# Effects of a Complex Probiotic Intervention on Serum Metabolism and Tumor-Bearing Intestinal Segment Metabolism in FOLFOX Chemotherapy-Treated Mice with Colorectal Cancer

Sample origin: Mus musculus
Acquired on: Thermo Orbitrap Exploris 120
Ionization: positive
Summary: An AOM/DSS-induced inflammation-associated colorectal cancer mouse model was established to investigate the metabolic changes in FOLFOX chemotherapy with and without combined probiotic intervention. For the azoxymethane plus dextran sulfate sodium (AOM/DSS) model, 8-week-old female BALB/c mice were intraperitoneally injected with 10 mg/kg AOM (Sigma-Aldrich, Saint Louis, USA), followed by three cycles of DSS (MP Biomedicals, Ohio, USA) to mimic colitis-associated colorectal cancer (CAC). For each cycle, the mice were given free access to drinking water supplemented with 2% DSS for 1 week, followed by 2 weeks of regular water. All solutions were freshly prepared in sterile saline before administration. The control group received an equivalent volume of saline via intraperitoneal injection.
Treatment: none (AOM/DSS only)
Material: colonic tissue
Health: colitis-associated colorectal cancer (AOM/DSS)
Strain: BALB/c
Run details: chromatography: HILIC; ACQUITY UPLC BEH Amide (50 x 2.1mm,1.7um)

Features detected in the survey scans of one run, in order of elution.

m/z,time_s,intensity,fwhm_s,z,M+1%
257.125,230,5.1e5,15,-,-
98.060,230,4.7e5,3,-,-
260.135,230,4.4e5,3,-,-
336.165,230,3.9e5,5,-,-
323.144,230,3.8e5,3,-,-
345.127,230,3.7e5,3,-,-
233.149,230,3.3e5,4,-,-
344.192,230,3.1e5,3,-,-
271.165,230,1.2e6,3,-,-
740.877,230,1.0e6,3,2,76
403.194,230,5.7e5,3,-,-
357.213,230,5.4e5,4,-,-
290.171,230,3.2e5,5,-,-
175.108,231,3.6e6,3,-,-
162.076,231,2.8e6,3,-,-
158.081,231,1.6e6,3,-,-
299.160,231,9.8e5,4,-,-
416.225,231,9.6e5,3,-,-
324.097,231,8.2e5,3,-,-
417.271,231,7.1e5,3,-,-
199.990,231,6.1e5,8,-,-
218.125,231,5.0e5,3,-,-
352.055,231,4.8e5,6,-,-
387.140,231,4.8e5,4,-,-
414.271,231,3.4e5,9,-,-
264.061,232,3.1e6,3,-,-
331.209,232,3.1e6,4,1,12
220.118,232,3.0e6,3,-,-
487.263,232,2.2e6,3,1,22
156.102,232,1.7e6,3,-,-
258.144,232,1.1e6,3,-,-
389.215,232,9.1e5,3,-,-
441.155,232,7.5e5,3,-,-
303.130,232,7.2e5,3,-,-
486.213,232,6.8e5,3,-,-
430.205,232,5.5e5,3,-,-
245.150,232,3.5e5,3,-,-
346.047,232,3.2e5,10,-,-
276.156,232,2.9e6,3,-,-
287.171,232,2.7e6,3,-,-
402.209,232,2.6e6,3,1,17
266.123,232,1.6e6,7,-,-
270.145,232,1.4e6,9,1,12
330.073,232,1.4e6,9,-,-
295.165,232,1.0e6,3,-,-
91.050,232,8.6e5,14,-,-
247.129,232,6.6e5,7,-,-
347.192,232,6.1e5,3,-,-
172.072,232,5.9e5,3,-,-
129.102,232,5.1e5,11,-,-
419.214,232,5.0e5,3,-,-
241.079,232,4.9e5,3,-,-
235.128,232,4.9e5,11,-,-
164.082,232,4.0e5,7,-,-
502.324,232,3.7e5,3,-,-
370.052,232,3.2e5,4,-,-
348.070,233,1.3e6,5,1,12
401.215,233,1.2e6,3,-,-
417.246,233,9.3e5,5,-,-
288.107,233,6.4e5,9,-,-
157.083,233,3.7e5,14,-,-
360.224,233,3.7e5,5,-,-
272.172,234,3.6e6,5,1,10
200.032,234,8.1e5,3,-,-
413.203,234,8.0e5,3,-,-
316.187,234,6.2e5,3,-,-
227.103,234,5.8e5,3,-,-
222.133,234,4.5e5,3,-,-
257.075,234,3.8e5,3,-,-
496.324,234,3.4e5,4,-,-
436.243,234,3.2e5,4,-,-
256.094,234,2.3e6,5,1,11
235.092,234,2.2e6,4,-,-
272.161,234,1.6e6,4,-,-
375.187,234,1.1e6,3,-,-
269.150,234,8.0e5,3,-,-
432.221,234,4.0e5,3,-,-
316.150,235,2.4e6,3,1,15
282.035,235,2.2e6,3,-,-
347.204,235,1.5e6,5,1,13
217.082,235,1.5e6,3,-,-
304.017,235,9.4e5,3,-,-
249.108,235,9.3e5,3,-,-
298.101,235,9.0e5,3,-,-
198.076,235,8.2e5,3,-,-
298.009,235,4.9e5,3,-,-
403.230,235,4.1e5,3,-,-
302.146,235,3.9e5,4,-,-
70.065,235,3.9e5,16,-,-
156.149,235,3.8e5,15,-,-
388.231,235,3.8e5,4,-,-
319.991,235,3.5e5,3,-,-
361.207,235,3.4e5,7,-,-
203.150,235,3.2e5,15,-,-
241.129,236,2.7e6,3,1,11
243.109,236,2.6e6,3,1,10
83.060,236,2.5e6,50,-,-
114.066,236,2.3e6,16,-,-
165.051,236,1.0e6,14,-,-
188.092,236,9.7e5,3,-,-
389.178,236,8.3e5,3,-,-
377.215,236,6.9e5,4,-,-
474.268,236,6.5e5,3,-,-
345.225,236,5.9e5,3,-,-
218.077,236,5.8e5,3,-,-
598.306,236,5.5e5,7,2,65
140.002,236,4.7e5,14,-,-
221.077,236,4.4e5,3,-,-
284.085,236,4.1e5,3,-,-
288.119,236,3.8e5,10,-,-
249.119,236,3.5e6,3,1,7
342.166,236,3.2e6,3,1,16
177.033,236,3.0e6,5,1,5
345.084,236,2.7e6,4,1,11
355.092,236,2.5e6,3,1,11
290.207,236,1.6e6,4,1,14
343.234,236,1.3e6,5,-,-
231.108,236,1.1e6,5,-,-
361.058,236,9.6e5,4,-,-
323.102,236,9.5e5,4,-,-
331.111,236,9.4e5,3,-,-
272.124,236,8.8e5,3,-,-
312.192,236,8.3e5,4,-,-
377.074,236,7.8e5,3,-,-
122.081,236,7.7e5,14,-,-
374.240,236,6.7e5,5,-,-
309.129,236,6.7e5,4,-,-
244.140,236,5.9e5,4,-,-
367.066,236,5.5e5,4,-,-
288.065,236,4.6e5,5,-,-
222.097,236,4.3e5,4,-,-
381.213,236,4.3e5,8,-,-
204.098,236,3.4e5,3,-,-
389.240,236,3.4e5,4,-,-
328.150,236,3.4e5,3,-,-
826.443,236,3.0e5,3,2,82
447.220,237,3.3e6,3,-,-
300.155,237,1.9e6,5,1,12
417.209,237,1.5e6,3,-,-
343.209,237,1.3e6,4,1,14
391.194,237,1.1e6,3,-,-
286.140,237,1.0e6,4,-,-
322.070,237,8.9e5,8,-,-
289.187,237,8.6e5,3,-,-
560.079,237,7.1e5,3,-,-
373.220,237,4.4e5,4,-,-
349.100,237,4.3e5,3,-,-
371.192,237,3.2e5,4,-,-
303.177,238,2.7e6,3,-,-
262.176,238,2.5e6,3,-,-
302.135,238,1.3e6,3,-,-
303.130,238,1.2e6,3,-,-
367.198,238,9.4e5,6,1,16
341.182,238,8.5e5,11,-,-
271.104,238,6.4e5,3,-,-
191.103,238,5.2e5,3,-,-
300.108,238,5.1e5,7,-,-
411.224,238,4.7e5,6,-,-
411.745,238,4.4e5,7,2,35
280.139,238,4.3e5,4,-,-
488.283,238,3.6e5,3,-,-
191.139,238,3.4e5,20,-,-
229.118,238,2.1e6,3,1,12
247.094,238,1.8e6,3,-,-
317.193,238,1.6e6,3,-,-
262.103,238,1.2e6,6,-,-
245.124,238,9.5e5,3,-,-
306.129,238,8.7e5,3,-,-
302.171,238,7.7e5,2,-,-
591.276,238,5.9e5,3,2,74
244.093,238,4.9e5,3,-,-
306.051,238,4.3e5,3,-,-
164.920,238,3.7e5,2,-,-
144.982,240,1.1e6,48,-,-
593.004,240,1.1e6,3,-,-
248.022,241,2.4e6,3,-,-
363.016,241,1.4e6,3,-,-
478.010,241,9.8e5,3,-,-
230.995,241,7.3e5,3,-,-
146.980,241,5.7e5,48,-,-
565.139,241,1.2e6,3,1,23
204.087,242,1.2e6,3,-,-
412.113,242,1.0e6,3,-,-
186.076,242,4.9e5,2,-,-
608.089,242,4.0e5,3,-,-
264.040,242,3.6e5,3,-,-
235.092,243,2.2e6,4,1,10
262.103,243,1.8e6,5,1,10
177.123,243,1.7e6,16,1,8
226.084,243,1.6e6,6,1,7
293.098,243,1.5e6,3,-,-
142.938,243,1.0e6,4,-,-
278.862,243,5.9e5,3,-,-
333.141,243,5.7e5,3,-,-
262.888,243,5.6e5,3,-,-
231.134,243,4.9e5,3,-,-
341.182,243,4.9e5,3,-,-
158.912,243,4.8e5,4,-,-
336.088,243,4.3e5,3,-,-
300.108,243,4.3e5,3,-,-
219.097,243,4.1e5,3,-,-
332.076,243,3.8e5,8,-,-
381.116,243,3.3e5,3,-,-
148.060,243,3.6e6,10,1,6
130.050,243,3.1e6,11,1,5
418.205,243,2.5e6,3,1,15
116.070,243,2.2e6,33,1,5
278.160,243,1.5e6,4,2,27
154.074,243,1.3e6,10,-,-
120.065,243,1.2e6,21,-,-
174.087,243,1.2e6,28,1,8
404.168,243,1.2e6,3,-,-
275.135,243,1.0e6,3,-,-
414.246,243,8.4e5,4,1,21
133.061,243,8.2e5,9,-,-
411.745,243,7.8e5,5,2,46
316.103,243,7.5e5,5,1,14
272.088,243,7.3e5,4,-,-
330.119,243,7.0e5,3,-,-
332.156,243,6.8e5,4,-,-
504.242,243,6.8e5,3,-,-
261.144,243,5.6e5,3,-,-
91.050,243,5.1e5,18,-,-
274.103,243,4.0e5,5,-,-
433.205,243,3.6e5,3,-,-
70.065,243,3.5e5,17,-,-
373.197,243,3.3e5,3,-,-
468.021,243,3.2e5,4,-,-
102.055,243,3.1e5,26,-,-
164.920,243,3.0e5,4,-,-
289.162,244,2.9e6,5,1,6
260.172,244,1.6e6,9,1,10
203.103,244,1.3e6,4,-,-
276.192,244,1.1e6,4,-,-
426.048,244,1.0e6,5,1,18
261.119,244,9.3e5,3,-,-
221.113,244,8.2e5,4,-,-
488.235,244,7.6e5,3,-,-
430.193,244,7.4e5,3,-,-
176.103,244,7.4e5,10,-,-
397.208,244,6.8e5,5,-,-
84.044,244,6.1e5,16,-,-
446.166,244,5.9e5,3,-,-
351.159,244,4.5e5,6,-,-
397.165,244,4.4e5,5,-,-
159.076,244,3.2e5,11,-,-
357.056,245,2.0e6,3,-,-
292.114,245,1.8e6,4,1,12
359.156,245,5.6e5,3,-,-
373.030,245,4.0e5,3,-,-
379.038,245,3.9e5,3,-,-
390.198,245,3.8e5,3,-,-
247.129,245,3.7e6,3,1,10
370.053,245,1.0e6,5,1,11
112.087,245,6.0e5,17,-,-
359.204,245,5.7e5,9,-,-
104.071,245,5.1e5,33,-,-
394.128,245,3.2e5,3,-,-
246.156,246,3.3e6,8,-,-
324.059,246,1.9e6,5,1,10
346.041,246,6.9e5,5,-,-
285.119,246,6.3e5,11,-,-
336.140,246,4.4e5,5,-,-
430.241,246,3.4e5,7,-,-
166.086,246,3.2e5,38,-,-
330.073,246,3.1e5,18,-,-
405.198,247,2.9e6,3,1,19
317.193,247,1.4e6,7,1,13
333.188,247,1.0e6,5,-,-
492.242,247,9.9e5,3,-,-
250.645,247,9.2e5,4,-,-
416.226,247,7.5e5,6,1,15
319.114,247,6.7e5,3,-,-
615.155,247,6.1e5,3,-,-
341.096,247,5.4e5,3,-,-
112.050,247,4.8e5,19,-,-
239.150,247,4.4e5,5,-,-
428.262,247,3.9e5,7,-,-
432.227,247,3.1e5,5,-,-
180.088,247,3.0e6,3,-,-
343.198,247,2.0e6,3,-,-
550.128,247,7.8e5,4,1,22
246.109,247,6.0e5,3,-,-
590.121,247,5.8e5,4,-,-
364.066,247,5.2e5,7,-,-
626.308,247,5.0e5,3,-,-
233.113,247,4.9e5,4,-,-
361.183,247,4.8e5,4,-,-
404.226,247,4.6e5,10,-,-
673.352,247,4.3e5,3,-,-
568.139,248,3.6e6,4,1,22
248.160,248,1.7e6,5,1,11
289.187,248,1.4e6,4,1,11
212.043,248,7.5e5,3,-,-
238.135,248,3.2e5,3,-,-
262.151,249,3.5e6,5,1,7
315.080,249,2.8e6,3,1,10
568.184,249,2.2e6,3,1,23
563.230,249,9.2e5,3,-,-
546.203,249,9.2e5,3,1,23
584.159,249,8.9e5,3,-,-
170.092,249,8.8e5,23,-,-
475.263,249,8.0e5,4,-,-
375.199,249,7.9e5,3,-,-
293.098,249,7.9e5,3,-,-
345.214,249,6.7e5,7,-,-
325.043,249,3.1e5,5,-,-
234.145,249,3.3e6,5,1,8
290.146,249,1.7e6,4,-,-
313.064,249,1.6e6,3,-,-
374.215,249,1.4e6,7,1,15
291.082,249,1.1e6,3,-,-
329.038,249,1.0e6,3,-,-
401.716,249,8.9e5,3,2,38
270.169,249,6.1e5,6,2,26
229.155,249,5.1e5,23,-,-
269.150,249,4.6e5,6,-,-
400.231,249,4.1e5,12,-,-
511.097,249,4.1e5,3,-,-
321.676,249,3.8e5,5,2,45
297.144,249,3.4e5,16,-,-
239.103,249,3.4e5,5,-,-
126.102,249,3.2e5,27,-,-
158.165,250,3.3e6,20,1,9
455.091,250,1.6e6,3,1,15
420.163,250,1.2e6,3,1,16
174.135,250,1.1e6,6,-,-
182.058,250,5.5e5,5,-,-
342.166,250,5.3e5,7,-,-
405.210,250,4.6e5,4,-,-
147.113,250,4.1e5,21,-,-
490.226,250,3.5e5,3,-,-
146.165,250,3.1e5,18,-,-
339.097,251,4.0e6,3,1,11
261.156,251,3.4e6,4,1,10
361.079,251,2.2e6,3,1,14
188.176,251,1.6e6,23,-,-
377.053,251,8.9e5,3,-,-
204.087,251,6.5e5,5,-,-
345.071,251,3.3e6,5,1,12
245.150,251,2.0e6,4,-,-
447.068,251,1.9e6,3,1,12
300.203,251,7.8e5,7,1,12
343.234,251,4.9e5,6,-,-
472.180,251,3.6e5,5,1,29
386.240,251,3.4e5,9,-,-
323.169,251,3.3e5,4,-,-
544.284,251,3.3e5,4,-,-
356.076,252,1.9e6,3,-,-
428.177,252,6.6e5,3,-,-
360.199,252,4.4e5,7,-,-
331.198,252,4.4e5,7,-,-
378.058,252,4.3e5,3,-,-
1010.181,252,4.0e5,2,-,-
357.225,252,4.0e5,10,-,-
450.158,252,3.3e5,3,-,-
1010.516,252,3.2e5,3,-,-
371.037,253,2.1e6,6,1,11
137.046,253,1.1e6,7,-,-
346.208,253,7.4e5,7,-,-
387.011,253,6.6e5,6,-,-
393.019,253,3.8e5,6,-,-
663.332,253,3.3e5,3,2,60
654.819,253,3.2e5,3,-,-
242.079,253,3.2e5,8,-,-
401.214,253,3.1e5,4,-,-
275.171,253,3.9e6,5,1,12
308.102,253,1.8e6,3,-,-
259.093,253,1.3e6,3,-,-
407.229,253,7.8e5,5,1,19
627.176,253,4.7e5,4,1,23
258.144,253,3.4e5,8,-,-
372.225,253,3.4e5,6,-,-
284.053,254,2.4e6,5,1,9
343.209,254,2.4e6,10,1,15
375.199,254,2.2e6,3,-,-
324.046,254,9.9e5,5,-,-
302.064,254,9.2e5,5,-,-
122.081,254,8.6e5,31,-,-
531.293,254,8.4e5,4,2,59
267.134,254,5.1e5,10,-,-
305.182,254,4.2e5,10,-,-
289.162,255,3.3e6,3,1,8
233.150,255,1.3e6,5,1,11
165.051,255,8.9e5,91,-,-
362.203,255,8.5e5,4,-,-
208.118,255,8.0e5,46,1,10
390.210,255,7.0e5,8,-,-
361.184,255,6.0e5,3,-,-
140.002,255,4.6e5,31,-,-
315.172,255,3.9e5,6,-,-
539.295,255,3.8e5,4,-,-
191.139,255,3.6e5,21,-,-
495.774,255,3.5e5,4,2,41
486.115,255,3.3e5,3,-,-
438.172,255,3.3e5,6,-,-
376.219,255,3.1e5,7,-,-
374.156,256,1.4e6,3,-,-
110.071,256,7.2e5,23,-,-
72.081,256,7.0e5,23,-,-
